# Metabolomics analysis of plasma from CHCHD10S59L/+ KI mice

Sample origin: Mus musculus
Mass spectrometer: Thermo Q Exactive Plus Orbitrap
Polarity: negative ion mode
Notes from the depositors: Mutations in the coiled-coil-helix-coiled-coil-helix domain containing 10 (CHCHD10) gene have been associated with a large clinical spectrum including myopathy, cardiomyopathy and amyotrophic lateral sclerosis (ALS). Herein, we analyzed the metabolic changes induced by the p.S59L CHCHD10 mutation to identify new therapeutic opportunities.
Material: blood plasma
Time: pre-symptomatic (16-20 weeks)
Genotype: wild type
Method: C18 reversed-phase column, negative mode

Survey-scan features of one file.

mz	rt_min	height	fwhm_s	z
171.066	6.50	1.7e5	31	-
222.077	6.51	4.2e5	4	1
190.928	6.54	2.9e5	316	-
163.897	6.54	1.4e5	187	-
308.078	6.55	1.6e5	4	-
291.084	6.56	5.3e5	1	-
344.999	6.56	3.8e5	1	1
174.022	6.59	2.3e5	7	-
146.960	6.59	3.0e5	25	-
337.145	6.59	1.3e5	3	-
117.018	6.61	2.7e5	25	-
212.093	6.62	1.9e5	3	-
118.926	6.64	2.9e5	10	-
291.084	6.66	1.8e5	1	1
117.018	6.67	2.3e5	1	-
232.976	6.71	1.4e5	9	-
202.108	6.73	4.4e5	4	-
321.149	6.76	2.0e5	3	1
289.051	6.76	1.3e5	4	-
182.045	6.77	8.1e5	3	1
250.033	6.78	5.3e5	3	1
123.031	6.78	3.4e5	3	-
122.024	6.78	1.9e5	7	-
206.043	6.78	1.4e5	3	-
314.209	6.78	2.1e5	3	1
117.018	6.78	2.2e5	8	-
372.974	6.78	1.3e5	3	1
146.960	6.81	3.2e5	16	-
215.868	6.82	7.1e5	162	-
117.018	6.83	2.3e5	3	-
217.865	6.85	4.7e5	160	-
127.039	6.85	3.5e5	4	1
178.864	6.85	1.3e5	181	-
117.018	6.87	2.1e5	1	-
216.981	6.89	6.0e5	9	-
244.119	6.90	1.8e5	5	-
299.078	6.90	1.3e5	3	-
90.932	6.91	2.3e5	97	-
279.102	6.91	3.0e5	3	1
175.097	6.91	1.3e5	4	-
189.076	6.92	1.8e5	52	-
315.097	6.94	1.8e5	3	1
146.960	6.94	3.2e5	4	-
118.926	6.96	3.2e5	18	-
117.018	6.96	2.3e5	10	-
251.114	6.97	2.5e5	8	1
226.070	7.02	5.2e5	4	1
146.938	7.02	2.5e5	224	-
146.960	7.02	3.4e5	15	-
109.028	7.02	2.3e5	13	-
190.982	7.02	1.3e5	10	-
189.989	7.02	1.8e5	9	1
246.992	7.03	2.6e5	9	-
118.926	7.04	3.1e5	3	-
157.050	7.07	1.5e5	7	-
134.874	7.08	2.7e5	215	-
117.018	7.08	2.4e5	2	-
144.923	7.08	9.1e5	74	-
111.019	7.08	2.2e5	57	-
134.060	7.10	2.4e5	4	-
117.018	7.10	2.1e5	2	-
125.872	7.10	1.5e5	145	-
246.039	7.11	3.8e5	4	1
220.065	7.12	1.9e5	4	-
117.018	7.13	2.5e5	45	-
234.077	7.15	1.3e5	4	-
261.008	7.18	6.7e5	6	1
218.982	7.23	1.5e5	207	-
146.960	7.24	3.2e5	6	-
244.119	7.25	1.7e5	6	-
252.088	7.27	3.6e5	4	1
118.926	7.27	3.0e5	14	-
201.076	7.28	3.8e5	17	-
87.007	7.29	4.4e5	68	-
180.033	7.29	3.2e5	11	-
314.173	7.29	2.8e5	4	1
203.092	7.30	2.0e5	11	-
363.026	7.30	1.8e5	3	1
317.021	7.30	1.3e5	3	-
111.080	7.31	1.7e5	3	-
302.056	7.31	1.4e5	2	-
331.140	7.31	1.3e5	6	-
134.864	7.34	2.3e5	168	-
217.017	7.39	1.7e5	5	-
131.070	7.39	3.8e5	4	1
146.960	7.44	3.7e5	19	-
332.126	7.47	2.4e5	3	1
118.926	7.48	3.2e5	25	-
738.344	7.48	2.9e5	3	2
252.979	7.48	1.7e5	6	-
246.992	7.48	4.4e5	7	-
170.082	7.48	2.9e5	4	-
227.997	7.48	1.6e5	7	-
317.092	7.49	2.1e5	6	-
117.918	7.50	2.7e5	122	-
117.918	7.54	2.6e5	3	-
243.135	7.55	4.5e5	4	1
202.108	7.55	1.3e5	3	-
202.018	7.55	1.3e5	5	-
181.047	7.55	5.8e5	21	-
102.956	7.55	3.2e5	95	-
115.075	7.55	1.3e5	20	-
97.065	7.56	1.3e5	19	-
303.989	7.56	1.3e5	18	-
203.056	7.56	1.9e5	22	1
136.871	7.57	3.3e5	222	1
285.135	7.60	1.8e5	6	-
286.141	7.60	1.7e5	11	1
331.140	7.61	2.7e5	6	1
321.112	7.61	1.4e5	6	-
330.987	7.62	1.3e5	3	-
328.990	7.63	1.4e5	4	-
146.960	7.63	3.6e5	3	-
172.040	7.63	2.4e5	3	-
231.992	7.68	2.8e5	9	-
295.140	7.69	3.4e5	4	1
216.124	7.69	1.5e5	3	-
121.028	7.70	4.5e5	11	1
165.019	7.71	8.2e5	8	1
188.092	7.74	8.4e5	3	1
186.113	7.76	4.0e5	19	-
117.918	7.76	2.9e5	12	-
395.060	7.76	2.5e5	4	1
192.066	7.76	4.7e5	4	-
118.932	7.76	1.3e5	2	-
151.039	7.78	1.3e5	8	-
244.119	7.78	1.2e5	8	-
146.960	7.79	3.8e5	7	-
230.997	7.80	1.5e5	8	-
233.103	7.82	2.5e5	9	-
212.093	7.82	2.3e5	4	1
261.008	7.85	1.4e5	4	-
118.926	7.86	3.2e5	10	-
412.175	7.87	2.6e5	3	1
261.088	7.88	1.3e5	5	-
226.070	7.89	1.4e5	5	-
173.994	7.90	1.4e5	8	-
250.072	7.90	2.5e5	5	-
290.035	7.92	1.8e5	4	-
294.096	7.94	1.5e5	3	-
679.248	7.94	3.3e5	3	2
135.044	7.95	2.3e5	3	1
319.113	7.95	1.4e5	4	1
442.186	7.95	1.4e5	5	-
474.212	7.96	1.8e5	5	1
118.926	7.97	3.0e5	5	-
291.884	7.98	1.3e5	177	-
203.092	8.00	3.7e5	9	-
117.918	8.00	3.1e5	12	-
118.926	8.00	3.0e5	4	-
213.077	8.00	2.1e5	19	-
185.081	8.01	4.5e5	8	1
131.070	8.02	7.1e5	17	1
190.050	8.03	2.3e5	4	-
117.918	8.04	3.5e5	3	-
233.103	8.04	3.9e5	6	-
287.162	8.06	7.8e5	3	1
223.181	8.08	7.3e5	62	1
266.128	8.08	2.2e5	5	-
173.925	8.08	2.4e5	177	-
118.926	8.08	3.2e5	2	-
211.918	8.08	1.9e5	148	-
170.118	8.09	1.4e5	5	-
307.163	8.10	1.3e5	6	-
365.884	8.10	1.3e5	301	-
117.918	8.11	3.8e5	3	-
226.070	8.11	2.7e5	4	1
444.201	8.11	2.6e5	3	1
149.024	8.11	2.4e5	7	1
178.977	8.11	1.8e5	246	-
231.087	8.11	1.3e5	12	-
166.924	8.11	1.2e5	94	-
79.956	8.12	1.6e5	3	-
231.078	8.12	1.8e5	3	-
117.018	8.13	2.4e5	24	-
110.975	8.13	4.4e5	10	-
79.956	8.14	1.5e5	1	-
279.990	8.16	7.1e5	10	-
249.088	8.16	1.4e5	3	-
194.045	8.16	1.3e5	3	-
79.956	8.16	1.7e5	1	-
210.994	8.16	1.5e5	9	-
215.092	8.17	2.5e5	9	1
361.118	8.18	2.0e5	4	1
118.926	8.20	3.3e5	9	-
287.125	8.20	1.7e5	4	-
259.119	8.20	1.4e5	5	-
216.124	8.21	5.3e5	5	1
447.193	8.22	1.3e5	3	-
339.166	8.22	2.9e5	4	-
255.088	8.23	5.8e5	4	1
387.167	8.24	2.3e5	3	1
228.124	8.25	1.9e5	3	-
371.901	8.25	1.6e5	76	-
163.039	8.26	3.6e5	3	-
118.926	8.26	3.0e5	2	-
101.023	8.27	3.9e5	219	-
214.108	8.28	4.6e5	4	1
241.119	8.28	1.6e5	7	-
102.956	8.28	3.7e5	43	-
